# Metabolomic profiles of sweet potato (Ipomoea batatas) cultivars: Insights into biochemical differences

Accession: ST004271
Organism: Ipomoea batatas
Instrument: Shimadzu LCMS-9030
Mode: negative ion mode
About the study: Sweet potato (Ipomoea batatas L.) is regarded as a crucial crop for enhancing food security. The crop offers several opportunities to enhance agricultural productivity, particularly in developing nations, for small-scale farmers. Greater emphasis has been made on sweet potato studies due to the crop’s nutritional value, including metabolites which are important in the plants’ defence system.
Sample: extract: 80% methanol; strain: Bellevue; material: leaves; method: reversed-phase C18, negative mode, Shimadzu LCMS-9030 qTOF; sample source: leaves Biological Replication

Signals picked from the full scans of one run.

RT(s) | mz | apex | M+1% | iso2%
259 | 412.268 | 1.0e3 | 42 | -
260 | 409.896 | 3.7e3 | - | -
260 | 844.042 | 2.3e3 | 32 | -
260 | 945.255 | 1.9e3 | 44 | -
260 | 659.167 | 1.6e3 | - | -
260 | 411.659 | 1.3e3 | - | -
260 | 863.020 | 1.0e3 | - | -
260 | 761.090 | 9.5e2 | - | -
260 | 941.315 | 3.1e3 | 51 | -
260 | 990.245 | 2.1e3 | 50 | -
260 | 921.216 | 2.1e3 | 48 | -
260 | 975.268 | 2.0e3 | 42 | -
260 | 925.305 | 1.7e3 | - | -
260 | 760.086 | 1.1e3 | - | -
260 | 900.314 | 1.8e3 | 61 | -
260 | 329.983 | 1.7e3 | - | -
260 | 375.203 | 1.6e3 | - | -
260 | 612.243 | 1.2e3 | - | -
260 | 408.877 | 9.2e2 | - | -
260 | 409.393 | 3.5e3 | - | -
260 | 743.226 | 1.3e3 | - | -
261 | 511.183 | 1.4e3 | - | -
261 | 925.329 | 1.1e3 | - | -
261 | 943.320 | 9.9e2 | - | -
261 | 745.241 | 3.5e3 | 35 | -
261 | 409.553 | 2.9e3 | - | -
261 | 305.063 | 9.3e2 | - | -
261 | 535.220 | 2.8e3 | - | -
261 | 580.212 | 1.2e3 | - | -
262 | 622.260 | 9.6e2 | - | -
262 | 349.050 | 3.4e3 | - | -
262 | 433.207 | 1.5e3 | - | -
262 | 575.264 | 2.7e3 | - | -
262 | 409.805 | 1.6e3 | - | -
262 | 536.224 | 1.1e3 | - | -
262 | 947.135 | 1.0e3 | - | -
262 | 409.632 | 2.4e3 | - | -
262 | 621.257 | 2.3e3 | - | -
262 | 665.419 | 2.2e3 | - | -
262 | 498.994 | 1.5e3 | - | -
262 | 928.164 | 1.1e3 | - | -
263 | 490.282 | 2.4e3 | - | -
263 | 367.153 | 1.8e3 | - | -
263 | 396.141 | 1.0e3 | - | -
263 | 477.181 | 3.6e3 | - | -
263 | 494.233 | 3.3e3 | - | -
263 | 939.646 | 1.4e3 | - | -
263 | 565.237 | 1.3e3 | - | -
263 | 711.267 | 1.1e3 | - | -
263 | 479.012 | 1.0e3 | - | -
263 | 760.294 | 1.0e3 | - | -
263 | 395.139 | 3.8e3 | - | -
263 | 409.852 | 1.0e3 | - | -
263 | 485.200 | 9.2e2 | - | -
263 | 191.019 | 9.0e2 | - | -
264 | 687.265 | 1.9e3 | - | -
264 | 447.224 | 1.4e3 | - | -
264 | 709.348 | 1.4e3 | - | -
264 | 668.290 | 1.3e3 | - | -
264 | 603.299 | 1.1e3 | - | -
264 | 478.184 | 9.5e2 | - | -
264 | 649.308 | 9.4e2 | - | -
264 | 607.299 | 1.3e3 | - | -
264 | 191.056 | 1.2e3 | - | -
264 | 399.180 | 3.7e3 | - | -
264 | 574.257 | 2.8e3 | - | -
264 | 759.289 | 2.4e3 | - | -
264 | 661.252 | 1.5e3 | 47 | -
264 | 989.315 | 1.0e3 | - | -
264 | 409.292 | 9.1e2 | - | -
264 | 451.211 | 2.9e3 | 26 | -
264 | 447.131 | 1.8e3 | 34 | -
264 | 666.421 | 1.0e3 | - | -
264 | 409.538 | 9.8e2 | - | -
264 | 689.279 | 9.7e2 | - | -
265 | 337.133 | 3.4e3 | 20 | -
265 | 619.278 | 3.2e3 | 40 | -
265 | 483.201 | 2.2e3 | - | -
265 | 515.243 | 1.8e3 | - | -
265 | 501.235 | 1.3e3 | - | -
265 | 495.238 | 1.3e3 | - | -
265 | 715.301 | 1.2e3 | - | -
265 | 459.225 | 1.0e3 | - | -
265 | 415.163 | 1.3e3 | - | -
265 | 455.228 | 1.3e3 | - | -
265 | 453.223 | 2.1e3 | - | -
265 | 409.492 | 1.3e3 | - | -
265 | 763.259 | 9.0e2 | - | -
265 | 369.169 | 4.0e3 | - | -
265 | 664.271 | 3.0e3 | - | -
265 | 567.259 | 2.3e3 | 46 | 43
265 | 409.485 | 1.6e3 | - | -
265 | 469.228 | 1.5e3 | - | -
265 | 594.236 | 1.5e3 | 55 | -
265 | 409.570 | 1.4e3 | - | -
265 | 408.142 | 9.0e2 | - | -
266 | 457.246 | 1.9e3 | - | -
266 | 481.140 | 1.4e3 | - | -
266 | 387.203 | 1.1e3 | - | -
266 | 401.089 | 1.1e3 | - | -
266 | 407.139 | 3.5e3 | - | -
266 | 547.185 | 1.1e3 | - | -
267 | 487.377 | 1.4e3 | - | -
267 | 409.420 | 1.2e3 | - | -
267 | 601.268 | 1.1e3 | - | -
267 | 757.275 | 1.0e3 | - | -
267 | 409.144 | 3.3e3 | - | -
267 | 490.267 | 1.5e3 | - | -
267 | 713.475 | 1.3e3 | - | -
267 | 371.139 | 2.4e3 | - | -
267 | 677.153 | 1.9e3 | 46 | -
267 | 561.276 | 1.5e3 | - | -
267 | 495.237 | 9.8e2 | - | -
267 | 917.255 | 1.5e3 | 49 | -
267 | 531.282 | 1.3e3 | - | -
267 | 621.213 | 1.3e3 | - | -
268 | 293.107 | 1.7e3 | - | -
268 | 537.199 | 1.7e3 | - | -
268 | 409.248 | 9.4e2 | - | -
268 | 626.146 | 1.5e3 | - | -
268 | 453.223 | 1.4e3 | - | -
268 | 357.062 | 1.3e3 | - | -
268 | 469.117 | 1.0e3 | - | -
268 | 354.091 | 1.1e3 | - | -
268 | 585.167 | 9.0e2 | - | -
268 | 548.235 | 1.1e3 | - | -
268 | 677.283 | 1.0e3 | - | -
268 | 671.273 | 1.0e3 | - | -
269 | 509.238 | 1.5e3 | - | -
269 | 641.229 | 1.6e3 | - | -
269 | 560.283 | 9.6e2 | - | -
269 | 487.804 | 9.0e2 | - | -
269 | 993.471 | 1.8e3 | 58 | -
269 | 587.308 | 9.6e2 | - | -
269 | 488.164 | 9.1e2 | - | -
269 | 625.142 | 3.7e3 | - | -
269 | 409.144 | 2.2e3 | - | -
269 | 225.150 | 9.9e2 | - | -
269 | 477.233 | 9.4e2 | - | -
270 | 531.116 | 1.1e3 | - | -
270 | 583.217 | 2.6e3 | - | -
270 | 909.412 | 1.5e3 | 52 | -
270 | 613.097 | 9.3e2 | - | -
270 | 887.429 | 3.6e3 | 53 | 21
270 | 427.235 | 2.5e3 | - | -
270 | 491.286 | 1.9e3 | - | -
270 | 419.229 | 1.7e3 | - | -
270 | 444.233 | 1.5e3 | - | -
270 | 442.254 | 1.4e3 | - | -
270 | 385.094 | 1.2e3 | - | -
270 | 383.139 | 2.1e3 | - | -
270 | 803.373 | 1.8e3 | - | -
270 | 493.211 | 1.7e3 | - | -
271 | 424.172 | 2.3e3 | - | -
271 | 593.226 | 1.9e3 | - | -
271 | 423.607 | 1.8e3 | - | -
271 | 447.252 | 1.5e3 | - | -
271 | 469.170 | 1.2e3 | - | -
271 | 969.473 | 1.0e3 | - | -
271 | 857.056 | 9.0e2 | - | -
271 | 927.299 | 9.9e2 | - | -
271 | 855.054 | 2.7e3 | - | -
271 | 493.221 | 1.6e3 | - | -
271 | 565.198 | 1.5e3 | - | -
271 | 357.193 | 1.2e3 | - | -
271 | 423.487 | 1.1e3 | - | -
271 | 424.461 | 9.0e2 | - | -
271 | 932.273 | 1.2e3 | - | -
271 | 423.306 | 1.1e3 | - | -
272 | 423.532 | 1.6e3 | - | -
272 | 362.191 | 1.5e3 | - | -
272 | 424.369 | 1.3e3 | - | -
272 | 453.227 | 1.3e3 | - | -
272 | 567.222 | 1.2e3 | - | -
272 | 499.159 | 1.0e3 | - | -
272 | 940.172 | 3.2e3 | - | -
272 | 423.702 | 2.5e3 | - | -
272 | 449.276 | 1.5e3 | - | -
272 | 424.266 | 1.3e3 | - | -
272 | 856.057 | 1.2e3 | - | -
272 | 423.550 | 1.1e3 | - | -
272 | 327.979 | 2.7e3 | - | -
272 | 423.744 | 2.0e3 | - | -
272 | 931.270 | 2.4e3 | - | -
272 | 328.059 | 1.8e3 | - | -
272 | 227.129 | 1.7e3 | - | -
272 | 423.249 | 1.5e3 | - | -
272 | 424.567 | 1.2e3 | - | -
272 | 424.394 | 1.1e3 | - | -
272 | 209.095 | 1.4e3 | - | -
272 | 869.205 | 1.3e3 | - | -
272 | 423.818 | 9.0e2 | - | -
273 | 871.072 | 3.4e3 | - | -
273 | 941.173 | 1.6e3 | - | -
273 | 713.362 | 1.3e3 | 38 | -
273 | 847.212 | 1.2e3 | 50 | -
273 | 424.656 | 9.0e2 | - | -
273 | 424.511 | 1.3e3 | - | -
273 | 423.368 | 1.5e3 | - | -
273 | 487.378 | 1.4e3 | - | -
